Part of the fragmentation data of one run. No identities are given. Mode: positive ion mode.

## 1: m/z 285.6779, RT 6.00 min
big peaks [> 40 %]: m/z 238.146; 247.151
mid-size peaks [10–40 %]: m/z 256.153; 226.128; 178.104; 127.007; 235.134; 214.125; 239.151; 182.094; 265.163; 171.081; 143.085; 213.119; 274.164; 172.082; 211.128; 137.048; 203.113; 239.127; 85.067; 283.172; 166.075; 131.085; 159.122; 179.115; 183.100; 199.106; 193.970
small peaks [≤ 10 %]: m/z 142.079; 217.125; 110.950; 133.017; 147.114; 191.084; 194.047

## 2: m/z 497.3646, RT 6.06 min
big peaks [> 40 %]: m/z 329.245; 497.360; 413.303
mid-size peaks [10–40 %]: m/z 330.247; 191.104; 414.301; 357.240
small peaks [≤ 10 %]: m/z 395.295; 175.110; 331.244; 358.242; 90.979; 273.180; 274.185; 495.335; 205.951; 168.141; 192.110; 236.146; 297.244; 163.041; 292.916; 217.122; 336.898; 127.112; 244.182; 378.229; 176.107; 229.160; 311.237; 475.176; 245.185; 213.156; 387.227; 413.368

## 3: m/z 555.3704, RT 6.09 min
big peaks [> 40 %]: m/z 555.365
mid-size peaks [10–40 %]: m/z 387.252; 471.303; 388.244; 402.182; 495.345; 327.224; 472.315
small peaks [≤ 10 %]: m/z 415.238; 497.359; 355.218; 419.349; 411.283; 480.355; 251.118; 258.204; 393.071; 147.116; 95.047; 388.273; 439.227; 207.129; 394.920; 416.297; 362.889; 333.145; 391.171; 124.047; 259.084; 352.941; 309.174; 165.125; 253.822; 289.133; 327.194; 309.199

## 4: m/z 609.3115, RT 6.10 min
big peaks [> 40 %]: m/z 549.281; 489.266
mid-size peaks [10–40 %]: m/z 609.307; 550.281; 490.263; 107.965; 163.071; 363.237; 215.119; 397.887; 573.793; 277.138; 505.215; 507.278; 530.277; 449.796; 549.761; 272.210; 169.027; 501.280; 542.820; 456.125; 491.234; 549.397; 567.266; 589.353; 551.297; 239.172; 431.247; 465.347
small peaks [≤ 10 %]: m/z 304.996; 469.012; 390.852; 467.277; 497.359; 550.162

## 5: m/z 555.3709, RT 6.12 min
big peaks [> 40 %]: m/z 555.364
mid-size peaks [10–40 %]: m/z 387.247; 497.353; 495.345; 415.246; 495.220; 553.308; 288.920; 458.861; 378.886; 471.303; 493.285; 158.959; 194.116; 357.115
small peaks [≤ 10 %]: m/z 206.931; 269.152; 129.986; 184.067; 231.094; 388.252; 487.281; 268.858; 341.214; 179.135; 247.157; 394.180; 325.740; 329.248; 371.223; 301.206; 367.220; 537.367; 416.249; 313.117; 382.680

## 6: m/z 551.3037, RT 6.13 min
big peaks [> 40 %]: m/z 491.282; 551.302; 492.281
mid-size peaks [10–40 %]: m/z 493.300; 387.261; 380.240; 398.099; 433.114; 219.172; 409.223; 163.113; 517.283; 188.064; 310.931; 319.176; 393.206; 411.682; 491.182; 201.158; 321.098; 484.190; 277.149; 409.268; 491.341; 549.328; 282.171; 187.145; 158.964; 190.094; 231.095; 421.247; 494.177; 420.234; 151.112; 173.098; 273.016

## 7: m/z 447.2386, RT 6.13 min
big peaks [> 40 %]: m/z 447.235
mid-size peaks [10–40 %]: m/z 387.212; 155.068; 341.207; 388.212; 429.226
small peaks [≤ 10 %]: m/z 200.958; 285.181; 247.017; 381.246; 362.230; 98.031; 140.049; 430.225; 377.099; 278.024; 173.963; 389.222; 408.124; 165.127; 237.032; 281.072; 171.111; 109.104; 305.209; 167.108; 108.092; 213.169; 245.084; 337.048; 153.046; 149.095; 351.176; 442.408; 369.200; 381.206

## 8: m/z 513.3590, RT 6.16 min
big peaks [> 40 %]: m/z 513.356; 345.238
mid-size peaks [10–40 %]: m/z 429.299; 346.242
small peaks [≤ 10 %]: m/z 430.302; 371.256; 374.235; 511.345; 373.234; 327.227; 431.303; 511.287; 411.295; 347.247; 329.263; 163.079; 118.061; 111.037; 509.999; 346.307; 287.198; 397.151; 173.122; 104.119; 217.126; 249.166; 447.225; 189.089; 495.329; 461.908; 109.100; 171.112; 245.116; 415.199; 143.108; 149.139

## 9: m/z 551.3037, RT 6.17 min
big peaks [> 40 %]: m/z 289.153
mid-size peaks [10–40 %]: m/z 233.090; 509.295; 210.067; 360.879; 491.283; 278.941; 282.894; 359.212; 489.226; 128.949; 245.106; 125.018; 406.257; 437.191; 493.284; 151.073; 477.087; 492.308; 431.240; 483.209; 509.263; 343.218; 370.818; 463.346; 534.885; 316.975; 321.902; 353.253; 397.131; 466.264; 387.203; 474.062; 547.231; 200.949; 220.932

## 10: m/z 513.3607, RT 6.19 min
big peaks [> 40 %]: m/z 513.356
mid-size peaks [10–40 %]: m/z 345.241; 289.151; 347.243; 346.244; 429.302; 443.174; 427.289; 276.060; 383.219; 189.012; 373.121; 213.017; 493.328; 343.207; 243.094
small peaks [≤ 10 %]: m/z 135.116; 371.267; 383.153; 196.168; 242.124; 190.122; 265.226; 461.899; 276.175; 369.249; 411.278; 218.024; 247.136; 324.894; 329.252; 430.294; 510.309; 338.178; 444.163; 190.949

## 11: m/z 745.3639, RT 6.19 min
big peaks [> 40 %]: m/z 745.355
mid-size peaks [10–40 %]: m/z 477.356; 480.256; 249.224; 432.932; 289.150; 319.144; 479.295; 177.128; 374.041; 509.878; 360.878; 288.931; 499.394; 297.254; 320.888; 625.386; 705.188; 158.966; 626.436; 189.165; 486.123; 501.408; 265.113; 315.167; 302.932; 457.274; 532.839; 329.241; 476.869; 482.375; 636.950; 679.353; 279.153; 473.875; 614.075

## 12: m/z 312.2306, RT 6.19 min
big peaks [> 40 %]: m/z 98.984
mid-size peaks [10–40 %]: m/z 293.205; 113.933; 161.052; 161.096; 262.956; 207.066; 288.931; 192.097; 193.100
small peaks [≤ 10 %]: m/z 137.062; 294.218; 107.006; 156.096; 124.989; 187.110; 185.006; 194.039; 140.919; 209.134; 281.045; 281.105; 260.930; 299.110; 209.041; 211.110; 226.220; 100.985; 237.109

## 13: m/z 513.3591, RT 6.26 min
big peaks [> 40 %]: m/z 513.354; 345.237
mid-size peaks [10–40 %]: m/z 511.343; 346.241; 429.297; 430.307
small peaks [≤ 10 %]: m/z 347.250; 495.339; 373.230; 189.086; 97.031; 372.249; 245.942; 369.237; 500.212; 368.193; 467.181; 136.110; 105.078; 163.022; 427.288; 361.249; 384.169; 427.935; 431.316; 195.068; 230.931; 432.315; 183.099; 360.905; 175.028; 315.225; 161.091; 289.153; 158.969; 371.255

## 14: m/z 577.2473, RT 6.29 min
big peaks [> 40 %]: m/z 304.989; 577.243
mid-size peaks [10–40 %]: m/z 305.028; 220.930; 107.966; 267.106; 357.149; 361.847; 310.197; 463.307; 349.201; 393.136; 574.275; 556.421; 306.990; 444.171; 191.149; 411.213
small peaks [≤ 10 %]: m/z 305.991; 293.171; 281.115; 286.975; 311.229; 337.175; 353.282; 529.128; 554.109; 266.004; 331.158; 482.137; 141.077; 194.999; 204.104; 343.210; 367.186; 422.874

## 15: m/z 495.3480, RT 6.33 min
big peaks [> 40 %]: m/z 495.344; 327.228
mid-size peaks [10–40 %]: m/z 411.289; 263.140; 413.291; 240.151; 357.142; 329.242; 221.948; 349.760; 305.216; 435.229; 328.236; 358.151; 262.139; 123.043; 127.069; 359.157; 245.187; 265.071; 410.851; 149.095; 191.101; 249.073; 284.170; 375.154; 189.090; 383.191; 264.922; 230.910; 492.414; 157.043; 233.227; 278.021; 399.168; 175.107

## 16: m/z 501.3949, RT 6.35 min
big peaks [> 40 %]: m/z 499.372
mid-size peaks [10–40 %]: m/z 445.268; 408.085; 451.332; 200.114; 383.142; 236.160; 415.313; 104.111; 329.245; 149.132; 444.181; 259.954; 440.184; 460.254; 219.172; 413.243; 160.991; 173.072; 251.189; 461.284; 498.297; 129.092; 139.111; 226.954; 307.184; 458.868; 330.247; 340.877; 292.167; 498.361; 249.130; 227.095; 301.141; 365.191; 147.114

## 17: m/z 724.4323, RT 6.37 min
big peaks [> 40 %]: m/z 724.438
mid-size peaks [10–40 %]: m/z 705.440; 443.163; 625.377; 722.430; 234.152; 107.964; 209.102; 309.190; 498.204; 458.306; 719.959; 704.435; 303.186; 401.171; 435.882; 700.297; 288.921; 636.058; 502.246; 514.902; 463.206; 492.283; 540.836; 617.726; 491.281; 553.302; 722.503; 450.280; 356.170; 506.855; 676.168; 582.870; 615.290; 327.241; 409.876

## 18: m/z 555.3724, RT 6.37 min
big peaks [> 40 %]: m/z 555.368
mid-size peaks [10–40 %]: m/z 495.346
small peaks [≤ 10 %]: m/z 496.345; 552.298; 289.151; 553.345; 355.228; 497.362; 329.235; 406.270; 415.281; 327.224; 323.085; 200.953; 176.073; 189.117; 189.160; 535.094; 355.063; 150.052; 385.823; 387.247; 241.135; 412.350; 493.290; 498.371; 329.265; 466.953; 511.305; 437.304; 512.290; 183.108; 313.245; 389.243; 139.073; 185.063

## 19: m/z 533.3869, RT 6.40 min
big peaks [> 40 %]: m/z 437.347; 121.100; 351.269; 438.346; 133.099; 107.086; 109.100; 177.127; 231.173; 159.118; 205.157; 285.220; 297.226
mid-size peaks [10–40 %]: m/z 191.139; 245.187; 299.233; 143.108; 298.220; 352.270; 135.118; 187.150; 147.119; 339.266; 131.082; 203.179; 173.131; 232.180; 262.922; 163.112; 175.148; 197.135; 209.153; 257.196; 137.094; 313.250; 193.159

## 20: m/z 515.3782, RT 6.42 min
big peaks [> 40 %]: m/z 445.182; 385.157
mid-size peaks [10–40 %]: m/z 475.312; 165.130; 513.354; 334.899; 299.234; 371.255; 476.307; 147.119; 321.167; 201.181; 314.906; 345.241; 207.941; 259.216; 205.163; 225.081; 221.121; 194.943; 241.193; 163.113; 255.115; 435.220; 513.479; 149.131; 163.149; 417.156; 107.089; 175.144; 123.112; 453.070; 127.112; 260.143; 373.233; 197.044

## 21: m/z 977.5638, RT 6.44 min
big peaks [> 40 %]: m/z 555.372
mid-size peaks [10–40 %]: m/z 446.188; 445.189; 556.374; 557.397
small peaks [≤ 10 %]: m/z 559.140; 362.916; 832.671; 158.959; 553.377; 305.902; 430.909; 425.137; 767.788; 322.881; 451.154; 913.056; 398.298; 409.155; 499.381; 551.313; 954.468; 549.273; 497.137; 380.073; 226.956; 467.154; 553.291; 609.301; 701.815; 688.848; 439.032; 475.206; 616.212; 500.382; 728.753

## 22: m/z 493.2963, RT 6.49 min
big peaks [> 40 %]: m/z 493.289
mid-size peaks [10–40 %]: m/z 327.227; 355.232; 474.401; 473.325; 239.102; 191.108; 297.216; 407.807; 195.054; 465.142; 175.107; 327.118; 381.265; 423.197; 370.876; 403.282
small peaks [≤ 10 %]: m/z 245.858; 121.102; 295.202; 342.963; 173.083; 220.940; 104.105; 419.170; 419.863; 427.215; 353.294; 409.299; 263.159; 491.063; 326.855; 411.270; 105.068; 426.171; 437.120

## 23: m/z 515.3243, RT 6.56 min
big peaks [> 40 %]: m/z 515.320; 513.349
mid-size peaks [10–40 %]: m/z 512.345; 354.203; 226.166; 399.231; 437.349; 163.139; 159.117; 329.202; 364.248; 507.311; 172.957; 149.093; 259.075; 341.191; 345.245; 305.108; 211.142; 289.879; 343.221; 203.045; 358.211; 361.227; 363.255; 431.223
small peaks [≤ 10 %]: m/z 454.304; 325.328; 147.114; 346.240; 267.168; 341.160; 175.144; 188.925; 454.334; 513.245

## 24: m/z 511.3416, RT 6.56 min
big peaks [> 40 %]: m/z 511.340
mid-size peaks [10–40 %]: m/z 194.126; 107.968; 409.279; 135.005
small peaks [≤ 10 %]: m/z 219.116; 494.332; 497.386; 137.060; 362.252; 148.118; 158.104; 122.946; 355.137; 473.292; 189.094; 288.924; 345.249; 361.230; 173.127; 362.837; 363.246; 404.802; 267.145; 295.073; 367.306; 378.879; 274.917; 327.936; 243.933; 246.910; 326.920; 345.186; 357.248; 286.989; 343.244

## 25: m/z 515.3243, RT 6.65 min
big peaks [> 40 %]: m/z 515.320
small peaks [≤ 10 %]: m/z 513.361; 250.152; 315.227; 121.067; 315.141; 115.043; 263.153; 275.151; 361.244; 143.106; 245.122; 397.798; 496.277; 135.059; 156.029; 290.242; 415.286; 345.031; 349.254; 473.308; 299.190; 353.260; 411.235; 377.869; 383.211; 426.299; 285.178; 245.958; 365.133; 366.196; 423.267; 363.258; 473.200; 473.235; 161.097

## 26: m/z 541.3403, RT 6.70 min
big peaks [> 40 %]: m/z 541.336
mid-size peaks [10–40 %]: m/z 479.350; 395.286
small peaks [≤ 10 %]: m/z 481.329; 480.356; 403.273; 348.157; 168.086; 313.128; 320.004; 539.297; 347.092; 408.936; 179.101; 495.159; 311.232; 173.082; 396.298; 137.054; 191.995; 278.153; 100.037; 259.075; 423.319; 270.175; 255.171; 329.250; 371.146; 386.348; 421.311; 249.176; 371.243; 432.810; 534.239; 175.101; 201.087

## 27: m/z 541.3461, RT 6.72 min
big peaks [> 40 %]: m/z 541.345; 539.365; 479.347; 480.354
mid-size peaks [10–40 %]: m/z 329.239; 482.332; 481.355; 481.336; 396.270; 329.281; 500.167; 521.355; 325.111; 108.048; 146.104; 312.251; 193.127; 395.283; 497.025; 283.228; 307.103; 343.154; 363.314; 145.012; 330.915; 495.347; 411.229; 394.177; 507.292; 308.087; 372.264; 481.328; 347.070; 203.045; 324.915; 433.212

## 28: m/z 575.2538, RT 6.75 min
big peaks [> 40 %]: m/z 309.115
mid-size peaks [10–40 %]: m/z 327.129; 325.116; 307.096; 310.126; 315.139; 457.090; 350.140
small peaks [≤ 10 %]: m/z 550.318; 306.093; 288.921; 239.083; 255.115; 479.062; 335.151; 327.060; 173.072; 309.032; 179.096; 341.123; 247.126; 311.126; 371.217; 233.052; 233.084; 227.077; 304.981; 342.105; 427.384; 491.024; 496.339; 381.172; 499.292; 213.165; 276.139; 284.097

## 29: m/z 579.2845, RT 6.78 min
big peaks [> 40 %]: m/z 309.115; 327.126
mid-size peaks [10–40 %]: m/z 310.119; 328.131
small peaks [≤ 10 %]: m/z 577.243; 329.164; 301.143; 315.132; 311.125; 273.107; 307.096; 313.117; 270.304; 325.110; 311.138; 497.368; 255.110; 347.172; 277.135; 143.103; 314.132; 207.026; 260.065; 536.320; 294.139; 475.330

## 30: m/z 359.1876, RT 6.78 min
big peaks [> 40 %]: m/z 203.066; 161.056
mid-size peaks [10–40 %]: m/z 281.153; 329.136; 183.080; 271.167; 209.133; 149.129; 205.083; 299.160; 201.094; 213.085; 225.086; 199.074; 239.104; 211.077; 227.143; 175.071; 183.113; 225.111; 185.055; 164.976; 197.096; 145.067; 279.003; 143.053; 213.051; 141.069; 215.108; 185.103; 193.105; 156.091; 241.115; 214.092; 240.102; 183.169

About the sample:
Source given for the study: Scleractinia
Acquired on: maXis
Preparation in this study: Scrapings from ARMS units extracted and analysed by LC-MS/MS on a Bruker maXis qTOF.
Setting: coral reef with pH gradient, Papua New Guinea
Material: ARMS unit scrapings
Method: maXis qTOF LC-MS
Title: Papua New Guinea pH gradient ARMS
